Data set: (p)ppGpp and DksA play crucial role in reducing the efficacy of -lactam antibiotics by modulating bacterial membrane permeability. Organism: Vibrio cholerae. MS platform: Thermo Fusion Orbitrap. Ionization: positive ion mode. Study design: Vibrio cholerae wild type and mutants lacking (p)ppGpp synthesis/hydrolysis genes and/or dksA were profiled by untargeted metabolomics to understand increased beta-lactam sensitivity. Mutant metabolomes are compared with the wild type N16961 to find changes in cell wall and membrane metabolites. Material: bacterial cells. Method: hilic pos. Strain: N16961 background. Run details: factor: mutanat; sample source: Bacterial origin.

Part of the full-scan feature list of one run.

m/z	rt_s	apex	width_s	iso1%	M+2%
611.1850	1202	9.0e3	41	62	-
97.0762	1202	7.5e3	51	-	-
372.7463	1202	6.6e3	69	-	-
276.8317	1202	6.6e3	67	-	-
558.5855	1202	5.3e3	55	-	-
560.6298	1202	4.4e3	16	-	-
600.5202	1204	1.0e4	18	-	-
366.7306	1204	5.9e3	60	-	-
306.7401	1204	4.4e3	18	-	-
684.2031	1206	3.1e4	30	50	32
320.7223	1206	9.5e3	85	-	-
112.0758	1206	6.1e3	20	-	-
169.0374	1206	6.1e3	177	-	-
628.5512	1207	9.7e3	32	56	-
500.6269	1207	5.5e3	44	-	-
510.5800	1207	5.4e3	94	-	-
202.1802	1209	2.6e4	55	-	-
386.6939	1209	8.2e3	74	-	-
434.3127	1209	5.6e3	48	-	-
250.8653	1209	5.0e3	11	-	-
316.7274	1211	1.8e4	122	-	-
532.5617	1211	7.7e3	64	-	-
410.7204	1211	6.8e3	66	-	-
328.7356	1211	6.3e3	73	-	-
270.8287	1211	5.0e3	32	-	-
570.6798	1211	4.9e3	18	-	-
394.6550	1211	4.8e3	12	-	-
94.9297	1213	5.1e4	209	-	-
221.1107	1213	2.3e4	14	-	-
163.1230	1213	1.5e4	20	-	-
398.6732	1213	1.0e4	85	-	-
458.6290	1213	9.5e3	85	-	-
761.2199	1213	7.0e3	39	-	-
343.7464	1213	5.7e3	64	-	-
402.6680	1215	8.7e3	98	-	-
412.3211	1215	6.8e3	11	-	-
568.5386	1215	5.2e3	9	-	-
758.2219	1216	2.8e4	37	-	-
144.1384	1216	1.3e4	55	-	-
304.2999	1216	1.2e4	20	-	-
450.6163	1216	7.3e3	46	-	-
564.3380	1216	4.9e3	14	-	-
460.6265	1218	7.2e3	71	-	-
474.6032	1218	6.5e3	105	-	-
698.2552	1218	5.1e3	23	-	-
833.2414	1220	8.3e3	43	66	-
244.2635	1220	8.0e3	16	-	-
684.6139	1220	6.8e3	51	-	-
546.6533	1220	5.5e3	20	-	-
348.7593	1220	5.1e3	18	-	-
327.7724	1220	4.8e3	67	-	-
197.8733	1220	4.7e3	23	-	-
759.2224	1222	1.7e4	41	62	-
656.5826	1222	1.1e4	37	-	-
390.6600	1222	8.7e3	114	-	-
380.7070	1222	7.4e3	48	-	-
677.5115	1222	7.3e3	34	-	-
286.7766	1222	6.1e3	85	-	-
215.1254	1222	5.6e3	48	-	-
219.1744	1222	4.7e3	34	-	-
242.7948	1223	2.5e4	110	-	-
302.7507	1223	1.6e4	101	-	-
832.2407	1223	9.7e3	44	-	-
426.6944	1223	8.2e3	87	-	-
534.5590	1223	6.4e3	76	-	-
132.1020	1223	5.6e3	83	-	-
628.4993	1223	5.5e3	9	-	-
434.6419	1223	5.4e3	35	-	-
339.3452	1223	4.6e3	16	-	-
258.2792	1225	2.3e4	12	-	-
394.6551	1225	5.7e3	16	-	-
480.2804	1225	5.6e3	11	-	-
906.2597	1225	5.2e3	35	-	-
382.6989	1227	1.1e4	103	-	-
572.6772	1227	5.1e3	34	-	-
226.1591	1227	5.0e3	20	-	-
392.6580	1229	9.9e3	50	-	-
215.2231	1229	8.3e3	161	-	-
269.8137	1229	5.8e3	96	-	-
536.6036	1229	5.1e3	43	-	-
448.6187	1229	4.9e3	53	-	-
374.6860	1231	1.0e4	126	-	-
424.6968	1231	6.9e3	103	-	-
249.1962	1231	5.4e3	12	-	-
141.9129	1231	5.3e3	14	-	-
705.5429	1231	5.0e3	14	-	-
221.1384	1231	4.7e3	27	-	-
482.6556	1231	4.6e3	28	-	-
318.7248	1232	2.1e4	106	-	-
384.6963	1232	1.5e4	94	-	-
476.6006	1232	6.2e3	59	-	-
137.1074	1232	4.9e3	20	-	-
907.2603	1232	4.6e3	20	-	-
588.6514	1232	4.5e3	16	-	-
334.1121	1234	1.9e4	11	-	-
400.6705	1234	1.5e4	92	-	-
268.2384	1234	1.1e4	16	-	-
378.6810	1234	7.3e3	101	-	-
360.7093	1234	5.6e3	64	-	-
284.7795	1234	5.0e3	30	-	-
304.7481	1236	7.8e3	99	-	-
246.7897	1236	7.4e3	89	-	-
146.0812	1236	4.6e3	27	-	-
254.2227	1238	2.4e4	18	-	-
247.1805	1238	1.5e4	20	-	-
227.2118	1238	7.1e3	18	-	-
678.4004	1238	5.6e3	27	-	-
584.4735	1238	4.5e3	9	-	-
286.2378	1238	4.5e3	25	-	-
376.6837	1239	1.2e4	115	-	-
283.2246	1239	6.6e3	110	-	-
394.3468	1239	5.7e3	76	-	-
112.0758	1239	5.0e3	25	-	-
81.0449	1239	4.6e3	28	-	-
512.5772	1241	4.8e3	37	-	-
318.1912	1241	4.5e3	12	-	-
240.2071	1243	2.4e4	18	-	-
213.1961	1243	1.5e4	16	-	-
209.2012	1245	7.1e3	14	-	-
190.8234	1245	4.7e3	12	-	-
300.7534	1246	1.4e4	89	-	-
115.0503	1246	6.2e3	133	-	-
157.1700	1246	5.7e3	16	-	-
306.2721	1246	5.0e3	9	-	-
570.5357	1246	4.6e3	51	-	-
306.2638	1250	4.4e3	25	-	-
217.1071	1252	5.5e3	51	-	-
357.2402	1252	4.9e3	20	-	-
235.1905	1252	4.7e3	19	-	-
133.0860	1252	4.6e3	16	-	-
536.6038	1252	4.6e3	21	-	-
226.1914	1254	4.7e4	28	20	-
172.1526	1254	6.8e3	98	-	-
212.1183	1255	1.1e4	23	-	-
450.6165	1255	5.7e3	18	-	-
342.6830	1255	5.3e3	53	-	-
556.2754	1255	4.6e3	18	-	-
185.1648	1257	1.7e4	34	-	-
403.1108	1257	5.9e3	58	-	-
407.6917	1257	4.6e3	11	-	-
556.4422	1257	4.4e3	25	-	-
182.1904	1259	1.6e4	16	-	-
568.5382	1259	5.1e3	32	-	-
203.0855	1261	6.4e3	16	-	-
433.2417	1261	6.0e3	27	-	-
263.2492	1261	5.9e3	12	-	-
273.1673	1261	5.1e3	25	-	-
269.0995	1261	5.0e3	21	-	-
212.1758	1262	2.0e4	41	-	-
752.3328	1262	5.6e3	18	-	-
206.1540	1264	7.4e3	28	-	-
289.2374	1264	6.9e3	124	-	-
118.0944	1264	4.4e3	11	-	-
192.1747	1266	5.5e3	44	-	-
629.4897	1268	7.8e3	110	-	-
155.1543	1268	7.7e3	30	-	-
717.3987	1268	6.1e3	27	-	-
614.4501	1268	4.6e3	16	-	-
198.1601	1270	6.8e3	67	-	-
388.7315	1270	5.5e3	105	-	-
394.3084	1270	4.6e3	9	-	-
522.6196	1270	4.4e3	14	-	-
631.4868	1271	4.6e3	51	-	-
502.2437	1271	4.5e3	41	-	-
538.1625	1273	5.0e3	57	-	-
372.3191	1273	4.8e3	23	-	-
931.3108	1275	4.5e3	12	-	-
953.2011	1277	5.3e3	11	-	-
330.9487	1277	5.2e3	46	-	-
557.5542	1278	5.2e3	25	-	-
72.0809	1278	4.8e3	20	-	-
452.3947	1278	4.4e3	18	-	-
232.1445	1280	5.5e3	50	-	-
246.1601	1280	5.3e3	43	-	-
735.3698	1280	5.2e3	71	-	-
403.6970	1280	5.0e3	28	-	-
367.7048	1280	5.0e3	64	-	-
179.1262	1280	4.7e3	23	-	-
649.4582	1280	4.6e3	41	-	-
390.7289	1282	6.3e3	57	-	-
357.2403	1282	5.8e3	28	-	-
157.1336	1282	4.7e3	66	-	-
179.0638	1282	4.7e3	20	-	-
674.4069	1282	4.5e3	35	-	-
263.2489	1284	6.0e3	23	-	-
185.1478	1284	5.1e3	62	-	-
407.6918	1284	4.9e3	51	-	-
754.3299	1284	4.5e3	14	-	-
192.1383	1285	1.5e4	48	-	-
382.6700	1285	6.3e3	66	-	-
703.4219	1285	5.6e3	57	-	-
578.3171	1285	4.4e3	12	-	-
184.1809	1287	5.0e3	27	-	-
293.1959	1287	4.5e3	30	-	-
706.3535	1287	4.5e3	50	-	-
586.4969	1287	4.4e3	11	-	-
221.1384	1289	5.2e3	78	-	-
190.8231	1289	4.6e3	16	-	-
178.1227	1291	3.7e4	48	-	-
433.2415	1291	6.5e3	62	-	-
309.2466	1291	6.3e3	186	-	-
680.3976	1291	5.9e3	101	-	-
752.3329	1291	5.8e3	50	-	-
394.3467	1291	4.4e3	50	-	-
663.4351	1293	6.8e3	90	-	-
329.7646	1293	6.5e3	94	-	-
766.3098	1293	5.5e3	80	-	-
73.0762	1293	4.7e3	44	-	-
659.4401	1294	6.1e3	99	-	-
137.1074	1294	4.8e3	23	-	-
627.4924	1296	6.0e3	105	-	-
226.1590	1296	4.9e3	28	-	-
971.1720	1300	5.6e3	11	-	-
717.3986	1300	4.7e3	39	-	-
269.2112	1301	5.0e3	14	-	-
760.2199	1301	4.8e3	44	-	-
575.5257	1301	4.7e3	21	-	-
101.1074	1303	7.9e3	57	-	-
132.1020	1303	4.5e3	18	-	-
184.1445	1305	3.8e4	122	-	-
947.2852	1305	4.8e3	20	-	-
614.4499	1305	4.8e3	18	-	-
909.3447	1307	5.4e3	14	-	-
99.1170	1307	5.1e3	69	-	-
892.4097	1307	5.1e3	9	-	-
871.4804	1309	4.9e3	20	-	-
867.4863	1309	4.4e3	20	-	-
178.1339	1310	1.1e4	43	-	-
200.1839	1310	5.1e3	90	-	-
361.9813	1310	4.6e3	18	-	-
429.2402	1310	4.5e3	12	-	-
226.1802	1312	5.4e3	28	-	-
374.6859	1312	5.2e3	20	-	-
750.3359	1312	4.9e3	18	-	-
414.4056	1312	4.4e3	32	-	-
567.5365	1314	6.1e3	96	-	-
351.3300	1314	4.8e3	39	-	-
773.8580	1314	4.7e3	9	-	-
444.4050	1316	5.7e3	16	-	-
111.0554	1316	4.5e3	25	-	-
451.1730	1316	4.4e3	11	-	-
403.6971	1317	5.4e3	60	-	-
137.0459	1317	4.4e3	21	-	-
606.4654	1319	4.8e3	27	-	-
207.1591	1319	4.5e3	12	-	-
867.4862	1321	5.3e3	30	-	-
438.6312	1321	5.3e3	41	-	-
578.3172	1323	4.8e3	41	-	-
930.2741	1323	4.7e3	21	-	-
262.1802	1323	4.5e3	25	-	-
111.0918	1326	5.2e3	14	-	-
827.6250	1326	5.0e3	12	-	-
128.1435	1328	1.6e4	37	-	-
674.4060	1328	5.5e3	23	-	-
293.1960	1330	5.1e3	18	-	-
770.3044	1330	5.1e3	50	-	-
304.2999	1332	6.0e3	14	-	-
306.3004	1332	4.8e3	16	-	-
230.8101	1332	4.6e3	67	-	-
451.1730	1333	5.8e3	18	-	-
101.0962	1335	5.1e3	21	-	-
299.0542	1335	4.9e3	16	-	-
98.0602	1335	4.8e3	23	-	-
330.9488	1335	4.7e3	25	-	-
132.1020	1335	4.6e3	32	-	-
624.4367	1335	4.4e3	32	-	-
703.4222	1337	5.5e3	27	-	-
115.0503	1337	5.3e3	25	-	-
274.2459	1337	4.5e3	28	-	-
886.4937	1339	4.4e3	18	-	-
915.3371	1340	5.9e3	23	-	-
382.6700	1342	6.2e3	37	-	-
876.5082	1342	5.3e3	12	-	-
269.2112	1342	5.2e3	11	-	-
371.1015	1344	5.2e3	20	-	-
464.6614	1344	4.5e3	14	-	-
394.3468	1346	6.0e3	34	-	-
805.7343	1346	5.0e3	16	-	-
909.3452	1348	5.5e3	43	-	-
850.5512	1348	5.0e3	18	-	-
525.2808	1349	4.5e3	23	-	-
414.2154	1351	4.0e4	21	-	-
978.1251	1351	5.3e3	44	-	-
226.1802	1351	4.8e3	30	-	-
435.3162	1355	9.2e3	32	-	-
289.2374	1355	5.5e3	21	-	-
262.1803	1355	4.9e3	21	-	-
438.3791	1356	5.2e3	20	-	-
112.0758	1358	5.0e3	43	-	-
98.0714	1358	4.9e3	60	-	-
968.2149	1358	4.5e3	28	-	-
226.1590	1358	4.5e3	44	-	-
111.0918	1360	5.3e3	23	-	-
329.1725	1360	4.8e3	25	-	-
300.7534	1362	5.0e3	27	-	-
306.2721	1364	5.8e3	11	-	-
827.6247	1367	5.6e3	32	-	-
967.1779	1367	5.1e3	20	-	-
881.4632	1369	4.6e3	30	-	-
778.8135	1371	4.4e3	11	-	-
